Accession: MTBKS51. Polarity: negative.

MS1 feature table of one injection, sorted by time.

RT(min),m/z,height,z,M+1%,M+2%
0.07,363.778,3.0e0,-,-,-
0.07,115.930,3.0e0,-,-,-
0.08,105.934,3.0e0,-,-,-
0.08,103.918,1.1e1,-,-,-
0.08,101.953,4.1e0,-,-,-
0.09,162.985,1.2e1,-,-,-
0.09,165.907,5.1e0,-,-,-
0.11,173.873,1.1e1,-,-,-
0.11,234.906,4.1e0,-,-,-
0.12,229.009,4.1e0,-,-,-
0.13,183.017,1.5e1,-,-,-
0.13,112.984,3.0e0,-,-,-
0.14,165.894,4.1e0,-,-,-
0.14,146.881,4.0e0,-,-,-
0.17,117.930,6.1e0,-,-,-
0.17,195.911,2.0e0,-,-,-
0.20,105.940,4.1e0,-,-,-
0.23,164.884,3.0e0,-,-,-
0.23,278.897,3.0e0,-,-,-
0.24,158.895,5.1e0,-,-,-
0.24,117.936,4.1e0,-,-,-
0.24,105.934,3.0e0,-,-,-
0.25,218.865,9.1e0,-,-,-
0.25,103.922,1.1e1,-,-,-
0.25,162.889,8.1e0,-,-,-
0.26,145.931,9.2e0,-,-,-
0.27,469.774,5.1e0,-,-,-
0.27,699.618,2.0e0,-,-,-
0.29,162.983,1.4e1,-,-,-
0.29,174.964,4.1e0,-,-,-
0.30,129.883,5.1e0,-,-,-
0.30,188.871,2.0e0,-,-,-
0.31,352.843,1.1e1,-,-,-
0.31,210.961,5.1e0,-,-,-
0.32,134.986,1.3e1,-,-,-
0.32,134.864,8.1e0,-,-,-
0.33,180.898,7.1e0,-,-,-
0.34,150.917,8.1e0,-,-,-
0.35,170.865,4.1e0,-,-,-
0.36,178.975,9.1e0,-,-,-
0.36,279.861,2.0e0,-,-,-
0.36,103.917,7.2e0,-,-,-
0.36,305.854,3.0e0,-,-,-
0.39,173.875,1.2e1,-,-,-
0.39,307.856,6.1e0,-,-,-
0.40,162.987,1.5e1,-,-,-
0.40,262.851,9.1e0,-,-,-
0.40,128.928,5.1e0,-,-,-
0.41,210.949,7.1e0,-,-,-
0.42,118.990,1.0e1,-,-,-
0.42,150.922,6.1e0,-,-,-
0.43,146.941,1.3e1,-,-,-
0.43,655.669,3.0e0,-,-,-
0.45,134.988,1.3e1,-,-,-
0.45,218.861,1.2e1,-,-,-
0.46,146.893,6.1e0,-,-,-
0.46,336.850,4.1e0,-,-,-
0.46,582.706,2.0e0,-,-,-
0.49,116.930,1.4e1,-,-,-
0.50,180.971,6.1e0,-,-,-
0.51,145.933,9.1e0,-,-,-
0.51,101.941,5.0e0,-,-,-
0.52,129.877,4.1e0,-,-,-
0.54,190.928,2.1e1,-,-,-
0.55,178.979,1.2e1,-,-,-
0.55,145.938,8.1e0,-,-,-
0.57,146.938,1.9e1,-,-,-
0.59,128.929,6.1e0,-,-,-
0.59,387.786,4.1e0,-,-,-
0.59,105.934,3.0e0,-,-,-
0.59,152.885,3.0e0,-,-,-
0.61,100.933,3.0e0,-,-,-
0.63,145.934,1.1e1,-,-,-
0.63,159.893,5.1e0,-,-,-
0.63,132.867,4.1e0,-,-,-
0.65,102.950,3.0e1,-,-,-
0.65,116.929,1.5e1,-,-,-
0.66,134.986,2.0e1,-,-,-
0.67,156.898,6.1e0,-,-,-
0.67,101.936,5.1e0,-,-,-
0.71,729.884,3.4e1,-,-,-
0.71,118.966,3.4e1,-,-,-
0.71,536.878,3.0e1,-,-,-
0.71,490.885,1.6e1,-,-,-
0.71,576.843,1.0e1,-,-,-
0.72,228.969,3.4e1,-,-,-
0.72,793.780,3.2e1,-,-,-
0.73,1020.740,4.1e1,-,-,-
0.73,1007.755,4.1e1,-,-,-
0.73,175.961,2.7e1,-,-,-
0.73,422.888,2.2e1,-,-,-
0.73,198.959,2.0e1,-,-,-
0.73,909.781,1.9e1,-,-,-
0.73,216.971,1.9e1,-,-,-
0.73,658.815,1.8e1,-,-,-
0.73,564.812,1.7e1,-,-,-
0.74,278.926,1.3e1,-,-,-
0.74,1012.730,1.1e1,-,-,-
0.90,478.138,2.9e1,-,-,-
0.93,149.913,2.3e1,-,-,-
